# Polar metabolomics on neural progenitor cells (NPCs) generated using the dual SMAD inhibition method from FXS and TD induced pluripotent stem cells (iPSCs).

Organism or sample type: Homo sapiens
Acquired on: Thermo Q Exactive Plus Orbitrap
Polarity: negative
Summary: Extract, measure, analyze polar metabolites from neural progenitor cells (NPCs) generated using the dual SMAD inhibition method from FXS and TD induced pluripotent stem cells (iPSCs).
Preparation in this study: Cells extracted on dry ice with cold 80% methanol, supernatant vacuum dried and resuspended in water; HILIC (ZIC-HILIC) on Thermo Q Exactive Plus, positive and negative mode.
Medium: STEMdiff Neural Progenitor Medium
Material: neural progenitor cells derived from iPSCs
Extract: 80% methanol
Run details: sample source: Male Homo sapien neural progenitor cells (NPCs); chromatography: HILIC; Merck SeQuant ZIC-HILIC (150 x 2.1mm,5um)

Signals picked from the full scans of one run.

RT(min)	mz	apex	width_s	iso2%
5.25	196.062	1.1e6	13	-
5.25	185.082	1.1e6	16	-
5.25	200.093	1.1e6	14	-
5.25	201.078	1.1e6	16	-
5.25	119.060	1.1e6	27	-
5.25	89.013	1.0e6	14	-
5.25	174.066	1.0e6	14	-
5.25	203.093	1.0e6	16	-
5.25	159.030	1.0e6	14	-
5.25	191.093	9.7e5	16	-
5.25	156.056	9.5e5	13	-
5.25	200.057	9.3e5	14	-
5.25	147.030	9.2e5	14	-
5.25	211.073	9.2e5	14	-
5.25	205.072	9.1e5	14	-
5.25	158.071	8.8e5	14	-
5.25	169.051	8.7e5	13	-
5.25	199.062	8.7e5	14	-
5.25	178.061	8.6e5	14	-
5.25	155.035	8.4e5	10	-
5.25	158.035	8.3e5	14	-
5.25	199.073	8.0e5	16	-
5.25	204.088	7.9e5	14	-
5.25	118.003	7.4e5	9	-
5.25	176.082	7.3e5	14	-
5.25	142.040	7.2e5	14	-
5.25	162.030	7.2e5	14	-
5.25	193.072	7.1e5	14	-
5.25	143.035	6.8e5	14	-
5.25	176.057	6.5e5	14	-
5.25	218.068	6.2e5	14	-
5.25	182.046	6.2e5	13	-
5.25	185.046	6.1e5	14	-
5.25	103.039	5.9e5	16	-
5.25	203.057	5.9e5	14	-
5.25	148.062	5.9e5	14	-
5.25	117.045	5.4e5	14	-
5.25	217.073	5.4e5	14	-
5.25	149.035	5.2e5	23	-
5.25	89.032	5.0e5	11	-
5.25	212.057	5.0e5	14	-
5.25	189.041	5.0e5	10	-
5.25	215.093	4.6e5	17	-
5.25	190.061	4.5e5	13	-
5.25	219.088	4.5e5	16	-
5.25	170.046	4.5e5	14	-
5.25	123.066	4.5e5	14	-
5.25	197.083	4.2e5	14	-
5.25	180.041	4.2e5	11	-
5.25	144.019	4.2e5	14	-
5.25	257.116	4.2e5	10	-
5.25	149.054	4.1e5	16	-
5.25	244.084	4.1e5	10	-
5.25	147.055	4.0e5	13	-
5.25	192.077	3.9e5	14	-
5.25	207.088	3.9e5	16	-
5.25	187.081	3.8e5	64	-
5.25	215.057	3.8e5	7	-
5.25	215.068	3.4e5	14	-
5.25	186.066	3.4e5	13	-
5.25	214.109	3.2e5	14	-
5.25	174.030	3.1e5	14	-
5.25	106.043	3.1e5	18	-
5.25	92.013	3.1e5	16	-
5.25	197.057	3.1e5	13	-
5.25	141.020	3.0e5	6	-
5.25	152.082	2.8e5	17	-
5.25	153.066	2.7e5	14	-
5.25	170.071	2.6e5	13	-
5.25	231.089	2.4e5	10	-
5.25	284.127	2.3e5	7	-
5.25	227.093	2.1e5	31	-
5.25	153.041	2.1e5	11	-
5.25	124.039	2.0e5	47	-
5.25	336.899	2.0e5	34	-
5.25	298.914	1.9e5	47	-
5.25	191.049	1.9e5	14	-
5.25	181.072	1.9e5	11	-
5.25	143.082	1.8e5	6	-
5.25	323.138	1.6e5	4	-
5.25	280.132	1.6e5	58	-
5.25	250.094	1.5e5	4	-
5.25	299.126	1.4e5	6	-
5.26	283.164	2.0e5	9	-
5.28	188.057	1.2e6	14	-
5.28	228.089	1.2e6	9	-
5.28	174.078	1.1e6	14	-
5.28	135.019	9.1e5	13	-
5.28	176.046	7.9e5	14	-
5.28	241.084	6.7e5	21	-
5.28	232.084	6.3e5	14	-
5.28	226.073	6.2e5	9	-
5.28	172.051	6.0e5	14	-
5.28	230.068	5.6e5	7	-
5.28	223.073	5.4e5	9	-
5.28	106.036	4.7e5	33	-
5.28	108.032	4.3e5	14	-
5.28	85.003	4.2e5	4	-
5.28	174.041	4.0e5	14	-
5.28	178.072	4.0e5	14	-
5.28	164.057	4.0e5	10	-
5.28	201.041	3.8e5	9	-
5.28	151.070	3.7e5	18	-
5.28	119.048	3.5e5	11	-
5.28	137.054	3.3e5	24	-
5.28	216.052	3.3e5	13	-
5.28	259.095	3.3e5	10	-
5.28	176.093	3.2e5	11	-
5.28	72.008	3.1e5	13	-
5.28	204.052	2.9e5	14	-
5.28	234.100	2.8e5	13	-
5.28	129.045	2.7e5	10	-
5.28	167.045	2.7e5	6	-
5.28	129.030	2.7e5	9	-
5.28	282.111	2.7e5	69	-
5.28	270.111	2.6e5	7	-
5.28	245.115	2.4e5	5	-
5.28	205.109	2.4e5	9	-
5.28	242.068	2.4e5	17	-
5.28	148.014	2.4e5	7	-
5.28	154.025	2.4e5	50	-
5.28	178.081	2.4e5	9	-
5.28	256.095	2.2e5	24	-
5.28	166.025	2.2e5	17	-
5.28	287.127	2.0e5	7	-
5.28	82.048	2.0e5	18	-
5.28	254.116	1.9e5	16	-
5.28	260.116	1.7e5	27	-
5.28	265.121	1.7e5	38	-
5.28	233.079	1.5e5	7	-
5.28	287.090	1.5e5	6	-
5.28	244.095	1.4e5	4	-
5.30	96.968	2.2e5	45	-
5.30	112.984	1.8e5	13	-
5.32	146.965	4.1e5	6	-
5.32	235.953	3.3e5	6	-
5.32	152.001	2.8e5	7	-
5.32	313.931	2.4e5	4	-
5.35	322.069	6.2e5	5	-
5.35	110.071	2.6e5	11	-
5.35	192.088	2.2e5	13	-
5.35	219.052	1.9e5	10	-
5.35	312.122	1.7e5	26	-
5.35	248.115	1.4e5	13	-
5.35	299.066	2.5e5	6	-
5.35	489.034	2.1e5	6	-
5.37	411.057	1.0e6	6	11
5.38	519.155	1.7e5	6	-
5.39	280.079	2.4e5	6	-
5.39	437.053	1.7e5	7	-
5.40	419.043	3.8e5	5	-
5.42	196.072	8.7e5	11	-
5.42	107.049	3.5e5	156	-
5.42	169.097	1.4e5	7	-
5.44	74.023	1.3e6	50	-
5.44	266.089	7.3e5	12	-
5.44	99.055	4.6e5	191	-
5.44	85.028	2.5e5	17	-
5.44	171.102	2.4e5	6	-
5.44	237.053	2.4e5	4	-
5.44	236.971	2.0e5	4	-
5.44	83.032	1.8e5	6	-
5.47	237.057	7.0e5	4	-
5.47	434.172	6.4e5	13	-
5.47	117.019	5.4e5	6	-
5.47	129.055	2.4e5	13	-
5.47	110.071	2.0e5	8	-
5.47	195.052	1.6e5	6	-
5.47	199.098	1.5e5	8	-
5.49	91.021	2.1e5	16	-
5.49	267.100	3.4e5	24	-
5.49	253.121	2.5e5	6	-
5.49	267.066	2.0e5	4	-
5.49	374.150	1.7e5	3	-
5.51	267.073	4.1e5	14	-
5.51	171.138	2.8e5	13	-
5.54	237.210	8.7e5	13	-
5.54	224.094	4.6e5	11	-
5.54	268.095	3.2e5	6	-
5.54	220.084	2.0e5	8	-
5.54	305.127	1.9e5	6	-
5.54	280.096	1.9e5	12	-
5.54	273.111	2.1e5	30	-
5.54	278.116	2.1e5	7	-
5.56	235.327	7.4e5	6	-
5.56	240.098	7.4e5	14	-
5.56	193.065	7.3e5	11	-
5.56	238.875	7.0e5	6	-
5.56	80.963	5.6e5	4	-
5.56	182.046	4.7e5	10	-
5.56	134.046	3.7e5	8	-
5.56	448.179	3.5e5	39	-
5.56	97.106	3.3e5	14	-
5.56	222.078	3.2e5	18	-
5.56	277.071	2.9e5	15	-
5.56	414.155	2.5e5	10	-
5.56	212.075	2.3e5	30	-
5.56	160.087	2.1e5	10	-
5.58	229.084	5.8e5	11	-
5.58	269.116	3.6e5	10	-
5.58	144.019	2.9e5	13	-
5.58	257.079	2.3e5	13	-
5.58	240.084	2.0e5	14	-
5.58	168.077	1.9e5	6	-
5.58	275.047	1.8e5	48	-
5.59	225.089	1.0e6	6	-
5.59	251.070	9.8e5	7	-
5.59	269.082	7.5e5	8	-
5.59	255.100	6.3e5	10	-
5.59	473.175	5.9e5	11	-
5.59	252.100	4.3e5	23	-
5.59	227.068	3.5e5	9	-
5.59	491.185	1.8e5	15	-
5.59	221.060	1.7e5	8	-
5.61	253.086	1.1e6	6	-
5.61	236.972	8.5e5	12	-
5.61	299.092	7.8e5	14	-
5.61	79.953	7.6e5	11	-
5.61	237.115	7.1e5	12	-
5.61	80.964	6.3e5	10	-
5.61	260.077	2.7e5	10	-
5.61	191.019	1.8e5	7	-
5.61	136.005	1.5e5	7	-
5.61	237.044	3.4e5	11	-
5.61	406.140	1.5e5	6	-
5.63	237.118	8.4e5	10	-
5.63	93.970	3.4e5	13	-
5.63	454.188	2.3e5	6	-
5.63	378.145	2.0e5	11	-
5.63	397.166	1.9e5	10	-
5.65	237.125	1.1e6	9	-
5.65	237.132	7.3e5	8	-
5.65	237.060	6.8e5	3	-
5.65	85.028	1.8e5	7	-
5.66	238.878	4.8e5	9	-
5.66	236.978	3.5e5	8	-
5.68	235.325	5.0e5	6	-
5.68	281.249	1.7e5	51	-
5.68	241.091	1.9e5	8	-
5.68	413.161	1.6e5	3	-
5.70	76.003	7.7e5	8	-
5.70	260.078	2.3e5	37	-
5.70	101.982	1.6e5	6	-
5.70	237.064	3.8e5	6	-
5.72	117.020	1.1e6	8	-
5.72	155.035	6.9e5	10	-
5.72	229.084	6.5e5	4	-
5.72	218.068	6.2e5	6	-
5.72	239.105	5.1e5	8	-
5.72	172.051	4.7e5	8	-
5.72	232.084	4.7e5	8	-
5.72	121.003	3.4e5	7	-
5.72	119.035	3.4e5	8	-
5.72	237.061	3.2e5	4	-
5.72	278.116	3.1e5	8	-
5.72	108.032	3.1e5	7	-
5.72	231.100	2.9e5	8	-
5.72	227.068	2.7e5	8	-
5.72	189.089	2.6e5	7	-
5.72	234.100	2.4e5	8	-
5.72	244.120	2.3e5	6	-
5.72	192.088	2.3e5	7	-
5.72	123.038	2.2e5	7	-
5.72	199.098	2.2e5	6	-
5.72	101.034	1.9e5	10	-
5.72	192.041	1.9e5	6	-
5.72	129.045	1.8e5	7	-
5.72	221.104	1.7e5	7	-
5.72	246.063	1.5e5	6	-
5.72	233.068	1.4e5	8	-
5.75	148.043	1.1e6	14	-
5.75	203.082	1.0e6	16	-
5.75	513.146	3.2e5	34	-
5.75	235.324	2.0e5	7	-
5.75	94.037	2.0e5	13	-
5.75	427.103	4.9e5	18	-
5.75	227.094	2.0e5	7	-
5.77	109.003	3.1e5	7	-
5.77	215.057	2.3e5	7	-
5.77	170.071	2.2e5	6	-
5.77	100.998	2.1e5	8	-
5.77	152.082	2.1e5	8	-
5.77	194.056	2.0e5	10	-
5.77	271.095	1.9e5	8	-
5.77	214.110	1.9e5	7	-
5.77	110.071	1.8e5	8	-
5.77	125.054	1.8e5	6	-
5.77	126.904	1.7e5	7	-
5.77	91.039	1.6e5	8	-
5.77	143.070	1.6e5	10	-
5.77	335.068	2.7e5	25	-
5.79	74.023	1.3e6	10	-
5.79	80.964	5.6e5	6	-
5.79	106.036	2.2e5	8	-
5.79	735.268	1.8e5	8	-
5.79	103.039	1.8e5	24	-
5.79	178.073	1.7e5	7	-
5.79	122.054	1.5e5	8	-
5.80	425.172	4.8e5	8	-
5.82	429.118	1.1e6	10	-
5.84	187.072	5.1e5	17	-
5.84	419.043	4.6e5	10	12
5.84	205.159	2.7e5	43	-
5.84	189.003	1.9e5	8	-
5.84	182.963	1.6e5	24	-
5.84	437.053	1.9e5	18	-
5.86	144.029	7.6e5	13	-
5.86	384.145	4.9e5	10	-
5.89	147.048	9.9e5	14	-
5.89	126.018	5.5e5	17	-
5.89	124.014	3.7e5	7	-
5.89	131.043	3.1e5	10	-
5.89	124.039	1.8e5	18	-
5.89	190.081	1.7e5	8	-
5.89	215.105	1.7e5	9	-
5.89	185.111	1.6e5	7	-
5.89	85.003	1.5e5	11	-
5.89	143.082	1.5e5	9	-
5.89	166.025	1.5e5	7	-
5.89	256.120	1.4e5	14	-
5.89	519.155	1.9e5	20	-
5.91	117.019	8.7e5	9	-
5.91	159.030	7.4e5	34	-
5.91	104.034	3.3e5	14	-
5.91	176.001	2.5e5	11	-
5.91	174.030	1.9e5	10	-
5.91	170.071	1.8e5	10	-
5.91	175.025	1.8e5	20	-
5.91	160.087	1.7e5	6	-
5.91	199.098	1.7e5	10	-
5.91	171.030	1.7e5	7	-
5.91	186.067	1.6e5	10	-
5.91	195.067	1.6e5	6	-
5.91	188.046	1.6e5	7	-
5.93	84.044	4.4e5	21	-
5.94	406.127	4.2e5	11	-
5.94	441.166	4.2e5	15	-
5.94	299.066	3.3e5	30	-
5.94	238.089	1.5e5	7	-
5.96	124.990	9.2e5	11	-
5.96	338.073	3.8e5	13	-
5.96	320.011	3.2e5	13	-
5.96	135.970	1.6e5	30	-
5.98	203.067	6.6e5	14	-
5.98	168.027	1.7e5	11	-
6.01	242.078	1.3e6	13	-
6.01	103.998	1.6e5	23	-
6.01	164.071	1.4e5	10	-
6.05	117.020	6.7e5	9	-
6.05	199.170	2.3e5	45	-
6.05	142.061	2.2e5	6	-
6.05	102.018	1.9e5	9	-
6.05	264.060	1.6e5	11	-
6.05	458.182	1.4e5	24	-
6.08	106.043	1.9e5	6	-
6.08	124.047	1.8e5	14	-
6.08	157.086	1.6e5	26	-
6.08	489.034	5.0e5	28	-
6.10	102.055	2.0e5	43	-
6.10	365.038	1.7e5	31	-
6.10	101.034	1.4e5	9	-
6.15	243.062	4.2e5	14	29
6.15	108.995	2.5e5	11	-
6.17	117.020	8.5e5	6	-
6.17	158.035	6.7e5	17	-
6.17	115.029	4.9e5	19	-
6.17	224.094	4.3e5	9	-
6.17	106.048	3.9e5	17	-
6.17	157.024	3.4e5	14	-
6.17	106.043	3.4e5	13	-
6.17	220.084	3.3e5	3	-
6.17	167.045	2.9e5	9	-
6.17	92.013	2.8e5	19	-
6.17	195.052	2.6e5	24	-
6.17	154.025	2.3e5	9	-
6.17	209.068	2.1e5	13	-
6.17	219.052	2.1e5	10	-
6.17	120.032	2.1e5	16	-
6.17	153.041	1.9e5	6	-
6.17	175.098	1.8e5	17	-
6.17	94.037	1.8e5	19	-
6.17	335.138	1.5e5	4	-
6.17	127.075	1.4e5	6	-
6.20	110.071	2.0e5	20	-
6.20	137.985	2.0e5	17	-
6.22	90.970	2.2e5	27	-
6.24	166.053	1.1e6	94	-
6.24	93.044	3.9e5	33	-
6.24	82.048	1.5e5	20	-
6.27	117.020	9.8e5	6	-
6.27	89.013	7.2e5	33	-
6.27	182.046	6.9e5	14	-
6.27	155.035	6.8e5	21	-
6.27	229.084	6.5e5	5	-
6.27	211.073	6.4e5	34	-
6.27	172.051	5.8e5	17	-
6.27	143.035	5.7e5	23	-
6.27	219.088	5.4e5	16	-
6.27	170.046	5.1e5	17	-
6.27	190.061	4.5e5	20	-
